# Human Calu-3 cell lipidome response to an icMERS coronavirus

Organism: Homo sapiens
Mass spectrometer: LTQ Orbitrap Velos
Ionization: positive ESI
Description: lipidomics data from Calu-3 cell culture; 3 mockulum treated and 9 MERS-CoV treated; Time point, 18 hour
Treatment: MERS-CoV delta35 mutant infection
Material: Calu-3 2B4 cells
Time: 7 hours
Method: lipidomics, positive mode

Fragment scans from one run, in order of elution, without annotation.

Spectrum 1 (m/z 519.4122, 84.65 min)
peaks = [(503.298, 5), (502.464, 27), (501.510, 100), (483.589, 10), (477.281, 6), (475.460, 9), (461.444, 40), (460.516, 7), (459.352, 46), (445.469, 11), (438.077, 7), (437.274, 12), (435.152, 6), (434.271, 15), (433.531, 6), (419.391, 6), (407.300, 5), (395.377, 8), (393.406, 5), (389.413, 5), (255.236, 5), (179.054, 5)]

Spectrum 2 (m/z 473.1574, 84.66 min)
peaks = [(417.219, 100), (399.202, 3), (361.157, 27), (325.163, 4), (257.137, 3), (237.083, 52), (195.036, 69), (116.968, 4), (109.101, 3), (104.992, 12), (103.075, 6)]

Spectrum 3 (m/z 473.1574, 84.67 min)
peaks = [(456.413, 12), (455.377, 36), (454.366, 13), (431.223, 8), (429.289, 6), (417.249, 95), (415.309, 12), (414.056, 3), (413.060, 23), (411.405, 3), (399.168, 7), (392.169, 4), (391.109, 11), (388.996, 7), (388.118, 5), (385.094, 5), (355.285, 4), (325.220, 4), (315.321, 5), (286.966, 5), (237.017, 100), (194.988, 11)]

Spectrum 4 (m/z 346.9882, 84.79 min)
peaks = [(319.300, 19), (298.675, 13), (286.979, 23), (257.938, 14), (246.879, 14), (214.793, 15), (207.970, 20), (206.964, 16), (177.013, 15), (175.131, 12), (161.018, 17), (142.178, 12), (104.992, 100)]

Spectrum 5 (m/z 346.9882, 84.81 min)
peaks = [(330.272, 13), (329.344, 100), (328.295, 23), (316.191, 7), (311.317, 21), (305.236, 23), (289.228, 36), (288.191, 14), (287.172, 44), (285.228, 9), (277.260, 10), (273.204, 6), (265.069, 20), (262.195, 10), (259.132, 7), (241.209, 8), (231.120, 11), (205.121, 8), (187.052, 22), (163.173, 9), (161.037, 6), (137.011, 6)]

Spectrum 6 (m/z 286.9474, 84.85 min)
peaks = [(270.216, 6), (269.164, 36), (268.268, 16), (259.236, 5), (252.105, 4), (251.021, 4), (245.140, 8), (229.983, 3), (228.977, 10), (227.045, 10), (226.158, 8), (213.258, 3), (205.011, 9), (203.162, 3), (199.154, 3), (177.099, 6), (171.101, 3), (167.054, 4), (139.162, 3), (131.103, 3), (123.053, 5), (104.908, 100)]

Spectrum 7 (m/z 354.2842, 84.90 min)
peaks = [(337.219, 33), (336.275, 18), (319.343, 3), (296.277, 3), (295.149, 3), (294.173, 3), (272.059, 2), (268.896, 3), (266.146, 2), (175.031, 54), (102.976, 100)]

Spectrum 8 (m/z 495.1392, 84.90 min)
peaks = [(439.203, 43), (383.141, 13), (259.065, 100)]

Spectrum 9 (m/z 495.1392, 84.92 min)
peaks = [(478.462, 3), (477.511, 19), (476.564, 12), (459.477, 3), (439.253, 85), (437.286, 5), (435.281, 12), (434.383, 2), (421.301, 2), (413.266, 6), (383.231, 6), (259.064, 100)]

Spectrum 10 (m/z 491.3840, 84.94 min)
peaks = [(482.676, 7), (474.461, 19), (473.487, 100), (455.408, 10), (450.230, 5), (449.382, 8), (448.401, 5), (447.418, 4), (445.540, 5), (433.108, 12), (431.507, 26), (430.746, 5), (429.412, 5), (409.113, 29), (407.093, 5), (406.178, 5), (403.313, 9), (389.374, 4), (375.656, 7), (351.209, 5), (349.218, 4), (327.261, 5)]

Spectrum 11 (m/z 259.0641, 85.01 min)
peaks = [(242.207, 23), (241.192, 53), (240.053, 12), (231.165, 4), (223.160, 5), (217.983, 5), (216.931, 100), (215.127, 9), (203.179, 5), (201.083, 4), (199.146, 13), (198.132, 8), (187.118, 3), (177.035, 14), (173.105, 4), (163.199, 3), (159.035, 6), (157.007, 42), (147.171, 4), (123.016, 2), (110.009, 3), (90.111, 3)]

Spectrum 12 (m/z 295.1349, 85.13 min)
peaks = [(278.112, 16), (277.163, 100), (276.185, 9), (267.291, 4), (259.235, 13), (253.213, 10), (249.158, 10), (239.144, 10), (237.072, 40), (236.213, 5), (235.116, 21), (221.073, 9), (219.247, 5), (217.199, 5), (207.039, 12), (195.143, 5), (181.049, 5), (179.106, 17), (177.069, 6), (139.006, 4), (137.079, 6), (122.957, 8)]

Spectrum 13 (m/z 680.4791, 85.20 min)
peaks = [(663.571, 57), (662.505, 100), (645.657, 7), (644.783, 9), (636.605, 8), (624.487, 25), (623.416, 12), (622.537, 28), (621.558, 16), (620.419, 40), (618.653, 8), (608.539, 6), (606.560, 6), (603.042, 6), (599.204, 14), (598.168, 9), (596.182, 12), (595.375, 15), (592.409, 7), (568.547, 8), (550.639, 7), (534.749, 6)]

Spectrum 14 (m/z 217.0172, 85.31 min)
peaks = [(200.095, 3), (199.100, 61), (189.211, 3), (183.102, 4), (182.154, 2), (176.041, 8), (175.146, 12), (173.106, 47), (171.211, 4), (160.015, 3), (159.170, 3), (158.054, 10), (157.049, 100), (154.995, 43), (139.088, 2), (133.074, 3), (129.083, 4), (115.064, 11), (114.115, 5), (111.068, 3)]

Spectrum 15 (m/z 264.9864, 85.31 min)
peaks = [(264.987, 79), (247.242, 9), (241.987, 2), (223.978, 17), (222.977, 100), (221.992, 6), (135.117, 2), (109.101, 2), (97.101, 4), (95.085, 2)]

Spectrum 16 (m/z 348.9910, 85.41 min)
peaks = [(332.160, 19), (331.290, 100), (330.403, 27), (321.382, 14), (313.326, 9), (307.139, 14), (306.119, 9), (305.250, 14), (303.313, 12), (291.242, 31), (290.181, 8), (289.160, 39), (276.209, 9), (275.268, 10), (273.032, 13), (266.981, 31), (265.180, 8), (261.163, 18), (247.093, 8), (195.199, 16), (191.127, 12), (81.048, 8)]

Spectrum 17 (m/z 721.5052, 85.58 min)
peaks = [(658.986, 4), (626.775, 4), (622.598, 4), (620.619, 5), (616.374, 4), (578.391, 5), (522.711, 4), (401.000, 8), (387.392, 4), (371.785, 5), (326.138, 5), (313.742, 4), (185.077, 12), (184.073, 100), (169.967, 4), (168.958, 4), (150.185, 4), (114.072, 4)]

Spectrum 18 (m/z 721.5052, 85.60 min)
peaks = [(704.727, 21), (703.768, 94), (702.926, 43), (685.662, 30), (663.554, 63), (662.469, 14), (661.588, 100), (647.563, 18), (640.584, 14), (639.599, 20), (638.773, 10), (637.408, 16), (636.470, 46), (615.376, 11), (597.508, 18), (577.259, 11), (575.682, 13), (557.454, 19), (537.421, 15), (449.501, 10), (313.225, 13), (184.025, 49)]

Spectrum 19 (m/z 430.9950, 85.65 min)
peaks = [(403.386, 3), (361.025, 4), (360.029, 3), (343.017, 6), (320.919, 6), (320.733, 2), (312.297, 14), (311.294, 77), (266.992, 3), (227.040, 2), (210.950, 21), (208.953, 42), (207.965, 3), (186.996, 5), (160.063, 2), (149.045, 4), (104.992, 62), (98.984, 100)]

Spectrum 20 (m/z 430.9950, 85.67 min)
peaks = [(414.375, 7), (413.322, 51), (412.336, 21), (395.247, 10), (389.317, 6), (387.104, 9), (373.112, 23), (371.268, 21), (349.041, 32), (345.778, 12), (343.059, 14), (325.033, 7), (320.928, 70), (318.860, 33), (312.301, 20), (311.286, 100), (289.219, 6), (259.138, 8), (237.107, 20), (210.952, 7), (208.917, 11), (104.983, 12)]

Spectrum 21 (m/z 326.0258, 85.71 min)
peaks = [(267.994, 7), (267.011, 21), (266.987, 100), (266.005, 14), (251.047, 3), (249.974, 12), (233.036, 7), (229.102, 2), (224.979, 57), (223.995, 27), (216.989, 3), (197.079, 3), (174.993, 4), (163.034, 5), (162.998, 3), (153.069, 3), (141.996, 2), (98.984, 15)]

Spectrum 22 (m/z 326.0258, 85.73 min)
peaks = [(310.236, 8), (309.267, 40), (308.303, 10), (295.246, 3), (291.209, 6), (285.124, 9), (269.061, 5), (268.150, 7), (266.953, 100), (253.139, 6), (250.963, 34), (245.006, 18), (239.200, 4), (221.098, 3), (197.138, 6), (195.146, 4), (183.088, 9), (181.131, 3), (137.029, 6), (132.980, 4), (122.981, 4), (89.035, 4)]

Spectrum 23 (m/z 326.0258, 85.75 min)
peaks = [(309.242, 16), (308.241, 49), (307.244, 42), (291.314, 4), (290.203, 5), (289.336, 5), (284.256, 7), (283.202, 9), (268.135, 10), (267.056, 22), (266.029, 100), (265.155, 15), (263.255, 6), (253.282, 4), (252.225, 4), (251.102, 6), (241.167, 5), (237.255, 4), (193.143, 6), (183.137, 4), (179.125, 3), (123.066, 4)]

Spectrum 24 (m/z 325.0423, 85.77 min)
peaks = [(308.209, 10), (307.260, 100), (306.301, 24), (289.284, 15), (283.263, 15), (281.167, 6), (279.281, 9), (267.155, 24), (266.071, 18), (265.118, 95), (264.166, 11), (263.287, 10), (251.214, 7), (250.286, 5), (243.180, 9), (237.202, 12), (207.110, 5), (197.144, 6), (193.157, 9), (181.102, 11), (179.108, 7), (137.032, 5)]

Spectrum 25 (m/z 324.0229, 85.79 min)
peaks = [(307.193, 31), (306.263, 100), (305.219, 69), (289.263, 9), (288.265, 7), (282.133, 18), (281.279, 10), (279.067, 6), (278.221, 11), (277.084, 8), (266.146, 16), (265.022, 36), (264.024, 55), (263.089, 23), (261.086, 11), (239.039, 14), (218.030, 6), (209.089, 8), (181.107, 7), (180.001, 8), (179.061, 7), (171.152, 6)]

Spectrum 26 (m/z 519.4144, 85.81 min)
peaks = [(503.366, 5), (502.495, 18), (501.464, 100), (483.431, 10), (477.314, 6), (475.256, 6), (462.323, 5), (461.362, 26), (460.330, 13), (459.320, 36), (457.438, 6), (445.365, 21), (437.148, 16), (435.131, 7), (434.177, 10), (431.348, 6), (405.399, 5), (387.318, 7), (311.371, 6), (293.170, 5), (277.249, 5), (255.056, 5)]

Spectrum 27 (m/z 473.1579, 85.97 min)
peaks = [(439.069, 4), (436.408, 3), (420.906, 3), (417.219, 100), (411.315, 4), (361.156, 24), (325.157, 5), (296.942, 9), (284.684, 3), (273.730, 3), (269.289, 3), (269.133, 5), (267.121, 5), (237.083, 54), (237.014, 3), (195.036, 72), (167.918, 3), (116.967, 5), (104.992, 9), (103.075, 9)]

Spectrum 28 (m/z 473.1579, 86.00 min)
peaks = [(456.323, 11), (455.344, 32), (454.392, 10), (431.365, 3), (429.266, 3), (417.223, 80), (415.079, 13), (413.278, 18), (412.444, 4), (399.318, 3), (391.148, 8), (387.980, 7), (385.302, 4), (361.234, 3), (343.240, 3), (333.275, 2), (331.236, 3), (315.201, 2), (291.188, 3), (255.138, 4), (237.031, 100), (194.976, 10)]

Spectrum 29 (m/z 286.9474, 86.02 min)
peaks = [(270.225, 14), (269.142, 34), (268.167, 12), (259.246, 3), (251.020, 8), (245.095, 14), (244.104, 6), (243.197, 4), (241.215, 10), (229.982, 3), (229.022, 25), (227.033, 16), (226.095, 6), (205.036, 18), (181.044, 3), (177.064, 9), (175.137, 3), (168.869, 6), (161.030, 4), (155.087, 4), (128.884, 3), (104.922, 100)]

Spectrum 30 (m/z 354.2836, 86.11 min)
peaks = [(337.268, 31), (336.275, 33), (319.370, 2), (318.390, 3), (312.257, 2), (309.212, 2), (295.172, 4), (294.121, 7), (269.086, 2), (267.133, 3), (266.251, 3), (175.016, 58), (102.984, 100)]

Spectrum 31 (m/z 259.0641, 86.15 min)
peaks = [(242.194, 27), (241.084, 55), (240.199, 20), (223.096, 5), (216.963, 100), (216.111, 5), (215.244, 4), (201.157, 7), (199.069, 14), (198.082, 8), (197.177, 8), (190.027, 3), (187.119, 4), (181.080, 4), (177.048, 16), (175.100, 5), (163.045, 4), (156.921, 33), (149.131, 4), (135.168, 3), (127.172, 4), (122.968, 4)]

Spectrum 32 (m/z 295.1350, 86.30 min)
peaks = [(278.194, 27), (277.186, 100), (267.199, 8), (259.257, 12), (253.057, 15), (249.139, 12), (238.141, 5), (237.084, 36), (236.174, 4), (235.050, 34), (233.224, 4), (221.176, 7), (212.984, 4), (209.236, 3), (207.124, 7), (193.111, 4), (183.183, 3), (179.000, 14), (177.116, 3), (136.983, 4), (123.053, 8), (111.058, 4)]

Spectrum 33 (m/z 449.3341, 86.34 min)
peaks = [(427.117, 35), (421.364, 37), (266.989, 71), (230.979, 35), (224.982, 54), (219.076, 29), (207.830, 32), (179.027, 48), (150.027, 100), (149.023, 84), (123.117, 55), (121.102, 34), (109.101, 66), (97.100, 43), (95.085, 53)]

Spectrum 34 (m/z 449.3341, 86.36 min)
peaks = [(432.282, 19), (431.308, 100), (413.336, 9), (407.281, 6), (391.166, 15), (390.302, 6), (389.222, 42), (387.346, 5), (367.138, 16), (365.111, 6), (364.111, 7), (361.244, 6), (343.165, 5), (309.208, 12), (308.237, 8), (291.104, 22), (290.112, 18), (289.144, 12), (143.072, 5), (142.060, 12), (141.126, 15), (84.988, 14)]

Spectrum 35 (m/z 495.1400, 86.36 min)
peaks = [(439.203, 36), (383.140, 9), (259.065, 100)]

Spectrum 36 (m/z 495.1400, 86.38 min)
peaks = [(478.485, 3), (477.448, 25), (476.489, 11), (459.418, 3), (458.373, 2), (449.445, 2), (439.225, 88), (437.294, 6), (435.328, 12), (434.430, 3), (433.398, 3), (421.296, 3), (413.196, 10), (409.867, 2), (407.417, 4), (383.229, 4), (301.214, 2), (259.034, 100)]

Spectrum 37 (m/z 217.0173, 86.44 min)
peaks = [(199.020, 42), (189.098, 5), (181.138, 3), (180.177, 2), (175.934, 7), (175.025, 9), (173.061, 41), (171.191, 2), (157.983, 15), (157.009, 100), (155.067, 22), (146.912, 3), (145.158, 3), (134.993, 5), (114.081, 4), (111.066, 5), (99.048, 3), (59.088, 6)]

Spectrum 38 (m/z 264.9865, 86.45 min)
peaks = [(264.987, 81), (247.972, 2), (247.242, 8), (223.978, 17), (222.977, 100), (221.993, 7), (135.117, 2), (97.101, 3)]

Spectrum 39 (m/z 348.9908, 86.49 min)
peaks = [(345.224, 13), (331.390, 15), (331.265, 17), (330.204, 16), (324.376, 12), (288.982, 50), (284.848, 13), (184.986, 100), (142.939, 20), (134.085, 12), (130.051, 13), (125.095, 14), (124.972, 14), (104.992, 66), (95.085, 23)]

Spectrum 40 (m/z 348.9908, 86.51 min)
peaks = [(332.305, 15), (331.226, 100), (330.327, 20), (321.199, 8), (313.178, 7), (308.033, 7), (307.234, 10), (305.267, 20), (303.222, 10), (293.254, 7), (291.065, 18), (289.198, 43), (275.232, 8), (266.891, 40), (263.250, 7), (261.166, 13), (239.102, 6), (195.140, 6), (191.190, 6), (186.979, 8), (181.203, 9), (150.963, 6)]

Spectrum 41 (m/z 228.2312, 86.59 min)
peaks = [(211.105, 51), (210.080, 100), (195.026, 5), (193.248, 13), (192.165, 22), (186.916, 25), (186.129, 26), (185.002, 9), (182.123, 8), (175.137, 9), (172.121, 3), (171.033, 4), (169.992, 24), (169.054, 7), (167.984, 59), (158.051, 4), (155.115, 5), (154.128, 8), (129.047, 4), (127.998, 54), (113.065, 3), (112.127, 4)]

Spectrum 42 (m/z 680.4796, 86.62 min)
peaks = [(663.500, 81), (662.483, 100), (661.688, 20), (645.710, 16), (644.673, 16), (637.424, 14), (624.409, 33), (623.413, 24), (622.577, 25), (621.504, 17), (620.653, 48), (619.592, 15), (617.323, 9), (606.643, 14), (603.449, 11), (602.438, 8), (599.113, 18), (598.105, 14), (596.213, 15), (595.370, 54), (540.406, 11), (519.298, 9)]

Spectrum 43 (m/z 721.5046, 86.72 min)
peaks = [(549.296, 4), (501.606, 5), (466.740, 4), (349.768, 6), (334.686, 4), (333.830, 4), (291.104, 4), (277.318, 4), (224.833, 3), (185.077, 13), (184.073, 100), (142.186, 4)]

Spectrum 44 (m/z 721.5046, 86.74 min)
peaks = [(704.672, 39), (703.779, 79), (702.889, 58), (686.559, 16), (685.561, 25), (678.839, 17), (677.917, 30), (663.688, 29), (662.940, 39), (661.616, 100), (660.942, 40), (647.619, 19), (639.523, 39), (636.852, 40), (633.745, 20), (606.888, 16), (597.606, 32), (595.462, 14), (591.577, 16), (580.654, 18), (533.163, 13), (184.075, 36)]

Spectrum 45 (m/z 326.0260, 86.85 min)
peaks = [(267.993, 6), (267.011, 21), (266.987, 100), (266.006, 14), (251.046, 3), (249.974, 15), (245.149, 3), (233.036, 6), (224.979, 56), (223.995, 22), (216.989, 3), (183.023, 2), (174.992, 4), (163.034, 5), (162.998, 2), (153.069, 4), (133.086, 3), (98.984, 15)]

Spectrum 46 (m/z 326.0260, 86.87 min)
peaks = [(310.221, 10), (309.163, 47), (308.251, 15), (299.257, 5), (291.256, 9), (285.204, 11), (269.064, 8), (268.141, 7), (266.995, 100), (265.964, 11), (253.106, 8), (250.951, 47), (245.038, 15), (239.190, 7), (221.185, 4), (197.049, 11), (183.023, 5), (177.140, 5), (174.982, 5), (136.986, 7), (133.058, 4), (123.004, 4)]

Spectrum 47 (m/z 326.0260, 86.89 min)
peaks = [(309.212, 15), (308.276, 64), (307.219, 50), (290.289, 7), (284.107, 11), (283.215, 5), (282.174, 6), (281.174, 8), (268.146, 5), (267.087, 31), (265.994, 100), (265.104, 15), (263.276, 7), (253.215, 5), (244.043, 6), (241.071, 6), (237.185, 8), (209.823, 8), (194.223, 6), (193.075, 5), (191.181, 5), (181.049, 6)]

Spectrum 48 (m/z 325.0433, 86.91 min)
peaks = [(308.203, 10), (307.202, 100), (306.177, 23), (289.198, 17), (283.201, 8), (279.166, 11), (267.040, 23), (265.967, 22), (265.029, 89), (264.141, 15), (263.217, 5), (251.179, 8), (243.083, 8), (237.142, 11), (233.206, 5), (225.170, 7), (193.057, 7), (181.040, 8), (179.935, 5), (139.031, 5), (137.054, 6), (122.993, 7)]

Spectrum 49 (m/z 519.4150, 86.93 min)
peaks = [(511.719, 5), (510.332, 6), (502.487, 20), (501.454, 100), (487.437, 5), (483.569, 7), (477.330, 14), (476.283, 5), (475.389, 5), (473.470, 5), (461.366, 24), (460.329, 14), (459.256, 42), (445.415, 11), (437.174, 18), (435.129, 9), (434.049, 6), (431.418, 8), (413.274, 5), (403.436, 6), (375.263, 8), (253.215, 5)]

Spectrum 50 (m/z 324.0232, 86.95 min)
peaks = [(307.210, 35), (306.189, 100), (305.271, 97), (296.314, 9), (289.300, 11), (282.152, 19), (281.318, 12), (280.254, 9), (266.070, 23), (265.051, 54), (264.059, 70), (263.202, 26), (261.224, 12), (251.131, 11), (250.218, 8), (239.056, 19), (225.152, 11), (191.073, 7), (181.058, 8), (179.943, 12), (179.025, 23), (123.001, 9)]

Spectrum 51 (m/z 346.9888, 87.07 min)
peaks = [(329.329, 16), (302.235, 17), (286.980, 21), (259.166, 18), (203.104, 21), (194.822, 14), (184.986, 28), (178.997, 14), (147.117, 12), (123.080, 27), (104.992, 100), (102.954, 14), (96.108, 14)]

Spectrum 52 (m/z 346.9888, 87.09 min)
peaks = [(330.156, 17), (329.242, 100), (328.321, 13), (306.146, 10), (305.048, 18), (303.054, 20), (301.275, 19), (289.096, 25), (288.042, 8), (287.078, 47), (285.267, 19), (273.099, 16), (264.978, 37), (262.112, 10), (251.201, 8), (227.173, 8), (219.245, 9), (209.056, 7), (187.058, 16), (175.017, 8), (163.098, 8), (123.078, 10)]

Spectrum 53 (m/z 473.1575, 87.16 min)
peaks = [(417.219, 100), (385.227, 3), (361.156, 32), (329.244, 3), (315.276, 3), (315.243, 3), (296.941, 8), (267.118, 4), (237.083, 53), (227.041, 3), (195.098, 6), (195.036, 63), (193.910, 3), (172.056, 3), (123.079, 3), (117.932, 3), (116.968, 9), (104.992, 10), (103.075, 9)]

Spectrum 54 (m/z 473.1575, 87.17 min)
peaks = [(463.565, 2), (456.264, 7), (455.363, 30), (454.335, 11), (437.334, 3), (430.385, 3), (429.318, 4), (417.229, 77), (415.250, 11), (414.372, 4), (413.254, 11), (409.185, 3), (399.258, 4), (391.247, 6), (388.106, 6), (385.300, 9), (357.227, 3), (341.269, 3), (325.144, 3), (287.010, 3), (237.005, 100), (194.970, 10)]

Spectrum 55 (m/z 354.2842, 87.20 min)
peaks = [(337.216, 34), (336.242, 32), (318.288, 2), (312.198, 2), (310.169, 2), (308.363, 3), (297.068, 2), (296.323, 6), (295.134, 3), (294.209, 4), (293.337, 2), (292.279, 3), (272.155, 3), (268.884, 3), (266.828, 3), (182.072, 2), (175.063, 56), (123.057, 2), (102.982, 100)]

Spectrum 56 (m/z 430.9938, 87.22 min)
peaks = [(424.827, 3), (373.086, 2), (361.027, 4), (359.034, 3), (354.280, 2), (343.015, 8), (342.019, 5), (320.919, 9), (316.929, 3), (312.297, 15), (311.294, 68), (280.907, 2), (210.950, 23), (208.953, 49), (193.843, 3), (136.146, 3), (115.134, 2), (104.992, 58), (98.984, 100)]

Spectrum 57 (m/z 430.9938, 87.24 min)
peaks = [(414.367, 19), (413.370, 86), (412.416, 32), (395.371, 18), (386.268, 11), (385.396, 11), (373.297, 28), (372.182, 14), (371.196, 40), (370.390, 16), (349.058, 58), (347.411, 11), (346.245, 14), (343.150, 21), (320.977, 100), (318.977, 64), (259.177, 13), (255.241, 10), (245.146, 13), (237.072, 24), (208.940, 17), (104.944, 23)]

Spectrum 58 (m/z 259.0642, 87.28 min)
peaks = [(242.207, 13), (241.177, 44), (240.155, 16), (227.222, 3), (223.145, 5), (217.843, 4), (216.986, 100), (216.210, 12), (215.131, 6), (213.161, 13), (200.084, 11), (199.081, 27), (198.138, 12), (189.228, 5), (185.070, 5), (177.051, 27), (163.099, 5), (156.912, 43), (148.898, 4), (147.159, 6), (134.963, 3), (75.986, 3)]

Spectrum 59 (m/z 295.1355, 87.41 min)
peaks = [(278.149, 13), (277.158, 100), (276.243, 7), (267.244, 8), (263.203, 3), (259.091, 9), (253.115, 5), (251.064, 5), (249.243, 7), (239.159, 4), (237.058, 36), (236.117, 5), (235.116, 23), (234.103, 4), (221.158, 6), (207.121, 6), (195.038, 4), (193.124, 4), (189.100, 3), (179.078, 7), (139.098, 4), (123.074, 5)]

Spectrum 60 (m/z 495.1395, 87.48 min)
peaks = [(439.203, 63), (383.140, 44), (327.078, 11), (259.065, 100), (217.018, 2)]

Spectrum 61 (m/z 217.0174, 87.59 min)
peaks = [(200.098, 9), (199.075, 36), (197.957, 4), (194.037, 3), (182.166, 4), (176.017, 8), (175.068, 17), (172.999, 37), (171.124, 6), (160.010, 2), (158.120, 8), (157.016, 100), (156.206, 4), (155.107, 32), (147.093, 2), (139.104, 2), (135.100, 2), (129.127, 4), (115.046, 9), (59.067, 8)]

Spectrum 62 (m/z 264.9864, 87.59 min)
peaks = [(264.987, 76), (247.972, 3), (247.242, 8), (223.978, 18), (222.977, 100), (221.993, 6), (135.117, 2), (109.101, 2), (97.101, 3), (95.085, 2)]

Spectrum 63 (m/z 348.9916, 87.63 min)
peaks = [(340.278, 17), (332.143, 8), (331.271, 100), (330.320, 12), (321.297, 12), (313.157, 9), (306.167, 7), (305.195, 14), (303.158, 7), (293.291, 9), (291.177, 24), (289.167, 39), (288.270, 17), (275.214, 9), (267.025, 37), (261.277, 25), (260.221, 8), (247.170, 9), (195.218, 6), (191.126, 7), (181.157, 7), (149.038, 6)]
